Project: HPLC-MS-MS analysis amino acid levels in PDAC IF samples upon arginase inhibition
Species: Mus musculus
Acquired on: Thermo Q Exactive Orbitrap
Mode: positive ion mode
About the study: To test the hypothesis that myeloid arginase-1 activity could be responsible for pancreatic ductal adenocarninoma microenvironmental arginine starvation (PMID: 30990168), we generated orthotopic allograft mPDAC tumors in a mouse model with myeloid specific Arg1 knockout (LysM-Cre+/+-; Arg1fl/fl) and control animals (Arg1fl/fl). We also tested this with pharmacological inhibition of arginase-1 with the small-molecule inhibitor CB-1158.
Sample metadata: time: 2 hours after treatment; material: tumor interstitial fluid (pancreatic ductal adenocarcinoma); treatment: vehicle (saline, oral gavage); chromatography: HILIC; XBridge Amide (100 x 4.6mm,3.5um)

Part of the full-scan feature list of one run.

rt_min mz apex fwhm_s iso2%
9.48 67.2484 5.4e5 18 -
9.48 186.9649 3.8e5 25 -
9.48 187.0447 3.0e5 36 -
9.48 108.2496 2.1e5 49 -
9.48 469.3277 1.2e5 45 -
9.48 62.4860 9.4e4 22 -
9.50 187.0097 4.8e5 28 -
9.50 186.9787 3.9e5 18 -
9.50 75.0570 2.1e5 25 -
9.53 433.0344 5.7e5 49 -
9.53 65.0129 3.5e5 58 -
9.53 258.0692 1.5e5 28 -
9.53 351.2435 1.5e5 49 -
9.53 485.9857 1.3e5 13 -
9.53 111.0915 1.2e5 14 -
9.53 433.3327 9.7e4 20 -
9.55 162.0498 3.6e5 53 -
9.55 186.9249 1.9e5 17 -
9.55 409.9628 1.3e5 24 -
9.55 351.0752 1.1e5 44 -
9.55 146.0391 8.3e4 13 -
9.55 76.4783 6.0e4 31 -
9.57 174.0139 1.2e5 31 -
9.57 185.8126 1.1e5 10 -
9.57 64.0020 8.8e4 8 -
9.60 350.9780 7.4e5 35 -
9.60 269.0217 4.3e5 52 -
9.60 105.0035 3.9e5 14 -
9.60 146.0126 3.7e5 28 -
9.60 269.0479 3.4e5 41 -
9.60 272.0061 2.9e5 41 -
9.60 148.0228 2.2e5 50 -
9.60 168.0639 1.0e5 8 -
9.62 381.0115 7.3e5 29 -
9.62 351.0183 7.2e5 53 -
9.62 433.0275 5.4e5 32 -
9.62 328.9530 5.3e5 52 -
9.62 463.0141 5.0e5 34 -
9.62 120.0031 4.8e5 11 -
9.62 298.0241 4.7e5 23 -
9.62 410.9560 4.4e5 44 -
9.62 62.9818 4.2e5 27 -
9.62 284.0091 3.9e5 8 -
9.62 269.1607 3.9e5 37 -
9.62 176.0657 3.4e5 59 -
9.62 164.0291 3.1e5 13 -
9.62 216.0218 3.0e5 46 -
9.62 433.0431 2.5e5 35 -
9.62 166.0166 2.3e5 37 -
9.62 380.0270 2.1e5 15 -
9.62 138.0258 2.0e5 21 -
9.62 183.0826 1.9e5 29 -
9.62 244.0524 1.6e5 45 -
9.62 202.0060 1.4e5 31 -
9.62 62.4864 1.1e5 24 -
9.62 98.9186 9.9e4 7 -
9.62 68.0922 6.5e4 11 -
9.64 269.0259 3.1e5 51 -
9.64 164.9478 2.6e5 62 -
9.64 136.0480 2.4e5 59 -
9.64 188.1931 1.5e5 20 -
9.64 91.0582 9.1e4 34 -
9.67 186.9762 3.5e5 39 -
9.67 229.0249 2.7e5 51 -
9.67 187.0182 2.7e5 4 -
9.67 176.0293 2.3e5 32 -
9.67 78.0313 2.3e5 56 -
9.67 350.7572 1.5e5 48 -
9.67 291.0546 1.0e5 17 -
9.69 186.8997 4.3e5 29 -
9.69 104.0705 2.7e5 14 -
9.69 268.9658 2.3e5 22 -
9.69 354.0080 2.2e5 48 -
9.69 206.0395 1.8e5 49 -
9.69 269.1177 1.3e5 29 -
9.71 187.0107 3.5e5 53 -
9.71 146.0247 3.5e5 45 -
9.71 105.0388 2.6e5 49 -
9.71 105.0461 2.5e5 10 -
9.71 132.9871 8.7e4 11 -
9.71 105.4950 8.7e4 11 -
9.74 269.0175 7.8e5 51 -
9.74 104.9532 3.8e5 39 -
9.74 151.0962 9.3e4 7 -
9.76 146.0264 1.6e5 13 -
9.76 69.0447 5.6e4 14 -
9.78 187.0905 4.5e5 51 -
9.78 75.0570 2.4e5 20 -
9.78 123.0527 2.2e5 52 -
9.78 190.0022 1.3e5 51 -
9.81 67.2483 4.6e5 6 -
9.81 268.8805 1.0e5 10 -
9.83 187.0244 4.3e5 35 -
9.83 186.9013 4.1e5 28 -
9.83 63.9972 1.9e5 56 -
9.83 105.0219 1.7e5 31 -
9.83 186.9273 1.6e5 15 -
9.83 84.9112 9.3e4 7 -
9.83 350.9288 9.0e4 16 -
9.85 82.9448 4.2e5 75 -
